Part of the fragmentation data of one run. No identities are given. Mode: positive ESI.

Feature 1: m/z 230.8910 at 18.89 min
150.965; 14.5
156.888; 8.7
186.898; 19.9
187.930; 14.6
189.897; 19.1
198.907; 23.9
198.943; 81.2
198.981; 16.9
199.206; 24.7
199.947; 3.3
212.950; 21.3
213.007; 4.7
221.891; 27.6
230.893; 100.0

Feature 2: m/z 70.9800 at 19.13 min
70.980; 27.6
71.016; 1.7
71.049; 100.0
71.336; 1.2
71.347; 1.5

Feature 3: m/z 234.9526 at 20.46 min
84.957; 47.8
118.082; 26.1
132.951; 4.5
136.930; 5.6
140.961; 15.1
150.947; 7.1
170.936; 6.8
170.980; 11.1
172.013; 15.0
188.922; 7.1
188.942; 17.9
196.988; 8.0
198.931; 100.0
198.978; 11.4
199.032; 6.6
216.940; 65.1

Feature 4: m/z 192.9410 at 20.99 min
60.986; 5.6
84.960; 100.0
88.985; 6.4
102.956; 4.7
116.939; 12.1
120.952; 12.9
128.967; 11.6
132.987; 9.2
142.951; 8.5
142.994; 9.1
146.932; 9.9
146.959; 5.2
154.973; 5.5
156.957; 8.7
164.960; 6.1
172.935; 10.6
175.031; 5.5
180.883; 12.7

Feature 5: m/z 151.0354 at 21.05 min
86.957; 13.1
94.959; 3.3
100.953; 4.2
105.968; 21.4
106.944; 5.7
115.119; 3.5
118.990; 6.6
119.008; 23.4
121.002; 2.6
122.946; 14.4
127.962; 26.6
132.903; 60.3
132.961; 51.3
133.026; 45.5
140.969; 7.9
151.036; 100.0

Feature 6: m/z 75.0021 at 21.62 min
50.973; 100.0
56.942; 54.6
60.986; 75.7
60.997; 21.5

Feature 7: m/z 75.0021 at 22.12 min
56.944; 5.8
56.963; 10.8
60.984; 4.5
65.989; 35.5
66.022; 2.4
75.002; 100.0

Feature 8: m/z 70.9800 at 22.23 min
56.965; 17.9
70.980; 100.0

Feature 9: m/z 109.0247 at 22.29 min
60.985; 9.9
79.013; 50.5
80.992; 12.0
81.067; 4.9
84.959; 4.4
90.981; 21.1
99.957; 17.9
109.024; 100.0

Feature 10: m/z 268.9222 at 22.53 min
84.960; 41.3
88.976; 20.0
138.962; 20.2
172.936; 14.2
176.973; 8.8
184.931; 9.6
188.907; 25.1
192.875; 31.7
192.908; 7.3
192.942; 24.4
200.923; 34.9
204.888; 18.4
204.908; 20.4
218.937; 48.4
219.239; 6.3
222.918; 100.0
229.193; 13.5
230.844; 30.2
232.903; 63.1
232.951; 38.1
250.914; 100.0
268.924; 51.0

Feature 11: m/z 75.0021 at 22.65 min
64.966; 7.4
65.978; 87.6
75.002; 100.0

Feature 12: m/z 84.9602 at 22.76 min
56.964; 18.6
84.960; 100.0

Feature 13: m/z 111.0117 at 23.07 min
62.987; 5.4
74.929; 10.1
82.985; 4.8
84.957; 5.3
92.942; 21.6
92.976; 6.6
93.001; 28.6
93.013; 100.0
93.975; 5.5
95.007; 6.5
101.951; 9.9

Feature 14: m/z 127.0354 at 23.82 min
56.965; 3.6
70.978; 1.7
92.993; 3.0
95.006; 13.2
108.953; 7.9
108.989; 12.1
109.025; 33.5
127.035; 100.0

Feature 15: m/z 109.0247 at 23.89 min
60.984; 1.5
78.982; 4.3
79.012; 15.1
80.992; 35.9
84.957; 5.1
90.980; 10.0
95.006; 1.7
107.009; 6.0
109.024; 100.0

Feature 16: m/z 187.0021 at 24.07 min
58.960; 24.7
68.940; 23.9
84.957; 21.8
110.975; 17.5
112.987; 59.2
113.004; 10.9
118.920; 13.7
122.910; 10.8
122.951; 16.1
122.962; 6.8
124.965; 100.0
132.986; 16.4
136.931; 93.8
138.978; 46.0
139.001; 4.6
140.922; 11.7
140.957; 23.6
150.914; 31.9
154.918; 21.8
154.973; 52.9
156.990; 11.9
158.889; 35.0
168.948; 62.5
172.985; 9.0

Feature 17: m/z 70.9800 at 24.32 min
70.980; 26.2
71.025; 0.8
71.049; 100.0
71.092; 0.9

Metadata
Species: Mus musculus
Acquired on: 6545 Q-TOF LC/MS
Preparation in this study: BALF extracted with chloroform-methanol-water (1:3:1); Agilent 6545 Q-TOF, Poroshell 120 SB-C18 reversed-phase column, positive ESI mode, MS1 threshold 1E4, MS2 1E3.
Extract: chloroform-methanol-water (1:3:1)
Latitude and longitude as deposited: 40.00 N, 83.02 W
Health: ARDS
Treatment: ARDS, engineered EVs (IL10)
Material: bronchoalveolar lavage fluid
Project: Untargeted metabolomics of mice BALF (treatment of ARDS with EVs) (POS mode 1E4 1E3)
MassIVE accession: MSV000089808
